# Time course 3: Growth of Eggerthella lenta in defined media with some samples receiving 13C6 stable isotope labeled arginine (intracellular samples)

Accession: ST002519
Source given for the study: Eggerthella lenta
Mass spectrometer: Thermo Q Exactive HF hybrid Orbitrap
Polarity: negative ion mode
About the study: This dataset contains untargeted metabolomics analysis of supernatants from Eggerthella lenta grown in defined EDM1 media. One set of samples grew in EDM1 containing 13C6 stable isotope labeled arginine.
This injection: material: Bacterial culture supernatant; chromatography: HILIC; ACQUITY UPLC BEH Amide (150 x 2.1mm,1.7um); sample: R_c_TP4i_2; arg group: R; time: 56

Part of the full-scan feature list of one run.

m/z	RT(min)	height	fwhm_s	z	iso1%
231.9250	7.28	1.5e4	5	-	-
326.8163	7.28	1.5e4	10	-	-
123.9021	7.28	1.4e4	7	-	-
127.0150	7.28	1.3e4	9	-	-
74.0248	7.28	1.3e4	5	-	-
244.8488	7.28	7.9e4	10	-	-
201.8592	7.28	6.2e4	8	-	-
199.8512	7.28	5.6e4	23	-	-
171.8315	7.28	3.7e4	6	-	-
221.8427	7.28	2.8e4	11	-	-
224.9088	7.28	2.5e4	31	-	-
342.8777	7.28	2.1e4	16	-	-
307.8563	7.28	1.5e4	10	-	-
195.9138	7.28	1.5e4	6	-	-
175.9087	7.28	1.2e4	10	-	-
132.8679	7.30	9.2e4	9	-	-
115.8972	7.31	1.8e5	10	-	-
293.9745	7.34	1.9e5	5	1	7
118.9242	7.34	1.8e5	31	-	-
273.8913	7.34	1.6e5	17	-	-
118.9269	7.34	1.3e5	30	-	-
195.9059	7.34	1.2e5	30	-	-
215.8769	7.34	9.6e4	27	-	-
96.9697	7.34	9.0e4	31	-	-
133.0668	7.34	5.6e4	7	-	-
171.9107	7.34	3.8e4	20	-	-
196.9033	7.34	3.8e4	11	-	-
83.9308	7.34	3.8e4	4	-	-
240.8711	7.34	2.9e4	16	-	-
119.9244	7.34	2.8e4	6	-	-
188.9421	7.34	2.7e4	5	-	-
297.9701	7.34	2.6e4	4	-	-
361.9622	7.34	2.3e4	3	-	-
248.9220	7.34	2.2e4	3	-	-
195.9139	7.34	2.1e4	12	-	-
186.9341	7.34	2.0e4	6	-	-
200.8512	7.34	1.8e4	9	-	-
211.8856	7.34	1.6e4	26	-	-
124.9550	7.34	1.6e4	4	-	-
236.9296	7.34	1.6e4	34	-	-
362.8756	7.34	1.3e4	7	-	-
148.0439	7.36	1.9e5	3	-	-
232.9313	7.36	1.4e5	4	1	18
230.9665	7.36	1.4e5	3	-	-
247.9693	7.36	1.1e5	3	-	-
117.9251	7.36	1.1e5	27	-	-
229.9375	7.36	8.5e4	4	-	-
157.9314	7.36	7.2e4	5	-	-
292.9667	7.36	6.9e4	5	-	-
171.9471	7.36	6.7e4	5	-	-
233.9304	7.36	6.4e4	4	-	-
442.0179	7.36	5.6e4	3	-	-
203.9793	7.36	5.2e4	3	-	-
399.0203	7.36	4.3e4	3	-	-
266.9434	7.36	4.1e4	3	-	-
105.9895	7.36	3.7e4	37	-	-
283.9456	7.36	3.1e4	3	-	-
217.8541	7.36	3.0e4	17	-	-
134.9223	7.36	2.5e4	23	-	-
326.9546	7.36	2.3e4	3	-	-
201.9577	7.36	2.2e4	5	-	-
92.0255	7.36	1.9e4	13	-	-
84.9387	7.36	1.9e4	31	-	-
140.9862	7.36	1.9e4	9	-	-
128.0383	7.36	1.4e4	5	-	-
164.0353	7.36	1.3e4	5	-	-
143.9156	7.36	5.3e4	26	-	-
338.9720	7.36	3.6e4	4	-	-
214.8595	7.36	1.3e4	15	-	-
117.0213	7.37	3.1e4	10	-	-
275.8881	7.37	1.7e4	24	-	-
128.0378	7.37	1.7e4	16	-	-
160.0615	7.37	1.5e4	15	-	-
158.0460	7.37	1.4e4	11	-	-
315.8338	7.39	2.1e4	10	-	-
259.8164	7.40	1.7e4	11	-	-
82.9720	7.40	1.6e4	21	-	-
131.0907	7.40	1.5e4	6	-	-
216.8768	7.41	1.8e4	7	-	-
238.8704	7.41	1.8e4	15	-	-
335.9124	7.41	1.6e4	11	-	-
295.8313	7.41	1.2e4	12	-	-
153.8686	7.42	6.6e4	11	-	-
257.8194	7.42	5.4e4	11	-	-
265.8512	7.42	5.2e4	11	-	-
155.8657	7.42	4.4e4	12	-	-
192.9115	7.42	4.3e4	30	-	-
118.9327	7.42	3.6e4	17	-	-
234.8201	7.42	3.3e4	11	-	-
221.8427	7.42	2.1e4	9	-	-
328.8106	7.44	4.8e4	12	-	-
313.8369	7.44	3.4e4	11	-	-
116.9334	7.44	3.2e4	15	-	-
148.9187	7.44	2.5e4	12	-	-
198.8646	7.44	2.5e4	23	-	-
115.9294	7.44	2.3e4	33	-	-
192.9003	7.44	2.1e4	11	-	-
245.8491	7.44	2.1e4	11	-	-
134.9242	7.44	2.1e4	9	-	-
116.8986	7.44	2.0e4	24	-	-
202.8577	7.44	1.7e4	10	-	-
100.9434	7.44	1.7e4	17	-	-
307.8564	7.44	1.6e4	11	-	-
277.8286	7.44	1.4e4	20	-	-
117.9322	7.44	1.3e4	6	-	-
340.7965	7.44	1.4e4	11	-	-
91.0003	7.46	1.5e4	5	-	-
261.8513	7.46	1.5e4	19	-	-
327.8596	7.46	1.5e4	3	-	-
335.8914	7.47	1.3e5	13	1	14
285.9088	7.47	1.2e5	25	-	-
229.9012	7.47	4.4e4	12	-	-
102.9488	7.47	4.3e4	14	-	-
194.9243	7.47	4.0e4	11	-	-
256.8467	7.47	2.7e4	13	-	-
289.8859	7.47	2.5e4	16	-	-
277.8771	7.47	2.2e4	11	-	-
281.9502	7.47	2.0e4	6	-	-
170.8334	7.47	1.8e4	9	-	-
218.8536	7.47	1.7e4	8	-	-
194.8558	7.47	1.6e4	6	-	-
78.9591	7.47	1.4e4	12	-	-
223.9088	7.48	1.4e5	31	-	-
312.8365	7.48	1.3e5	12	-	-
144.8929	7.48	9.3e4	13	-	-
100.9300	7.48	5.3e4	6	-	-
275.8800	7.48	5.1e4	26	-	-
100.9304	7.48	4.5e4	4	-	-
229.8744	7.48	4.0e4	12	-	-
128.9286	7.48	2.7e4	18	-	-
311.8340	7.48	2.7e4	12	-	-
196.8948	7.48	2.6e4	22	-	-
128.0619	7.48	2.1e4	36	-	-
164.8977	7.48	1.6e4	9	-	-
299.9194	7.48	1.5e4	13	-	-
334.8927	7.48	1.4e4	6	-	-
239.8716	7.48	1.3e4	7	-	-
100.9528	7.49	1.2e5	8	-	-
239.9033	7.49	9.1e4	14	-	-
100.9377	7.49	5.3e4	12	-	-
100.9262	7.49	5.2e4	13	-	-
144.9175	7.49	4.6e4	22	-	-
212.9110	7.49	3.3e4	26	-	-
136.8630	7.49	3.0e4	10	-	-
207.9189	7.49	3.0e4	10	-	-
116.9972	7.49	2.5e4	4	-	-
237.8715	7.49	2.1e4	16	-	-
170.8709	7.49	1.7e4	11	-	-
206.9060	7.49	1.7e4	25	-	-
116.2730	7.49	1.6e4	14	-	-
372.8085	7.49	1.6e4	11	-	-
158.9391	7.49	1.3e4	6	-	-
337.8880	7.50	1.4e4	8	-	-
100.9379	7.52	4.7e4	12	-	-
201.9063	7.52	3.5e4	16	-	-
144.9432	7.52	1.5e4	11	-	-
115.9441	7.53	1.8e5	8	-	-
115.9257	7.53	8.4e4	13	-	-
132.9002	7.53	7.4e4	13	-	-
144.9304	7.53	5.0e4	12	-	-
167.8367	7.53	4.4e4	10	-	-
117.0422	7.53	3.0e4	18	-	-
178.0511	7.53	2.8e4	24	-	-
403.8791	7.53	2.6e4	11	-	-
386.8420	7.53	2.1e4	10	-	-
234.8724	7.53	1.9e4	15	-	-
174.8873	7.53	1.8e4	25	-	-
284.8416	7.53	1.3e4	10	-	-
100.9520	7.54	1.2e5	3	-	-
132.8679	7.54	9.6e4	11	-	-
102.9569	7.54	5.3e4	11	-	-
169.8340	7.54	4.7e4	10	-	-
142.9818	7.54	3.3e4	31	-	-
353.8965	7.54	3.1e4	9	-	-
260.9166	7.54	3.0e4	11	-	-
338.8598	7.54	1.7e4	10	-	-
185.9114	7.54	1.3e4	10	-	-
258.9161	7.55	7.4e4	12	-	-
184.9160	7.55	6.7e4	21	-	-
133.0507	7.55	4.0e4	22	-	-
174.9562	7.55	2.5e4	27	-	-
182.8967	7.55	2.5e4	11	-	-
172.8681	7.55	1.5e4	9	-	-
115.8974	7.56	1.6e5	8	-	-
118.0227	7.56	8.9e4	26	1	16
115.9170	7.56	6.0e4	11	-	-
116.9048	7.56	6.0e4	6	-	-
90.9878	7.56	3.9e4	15	-	-
144.9183	7.56	3.7e4	4	-	-
116.9958	7.56	3.2e4	18	-	-
119.9470	7.56	2.8e4	13	-	-
128.0099	7.56	2.1e4	19	-	-
262.9120	7.56	1.3e4	11	-	-
164.9571	7.57	4.8e4	15	-	-
119.0541	7.57	4.3e4	13	-	-
112.9993	7.57	4.2e4	9	-	-
98.9721	7.57	2.4e4	18	-	-
104.9539	7.57	2.3e4	7	-	-
328.9042	7.57	2.2e4	11	-	-
208.9349	7.57	1.6e4	7	-	-
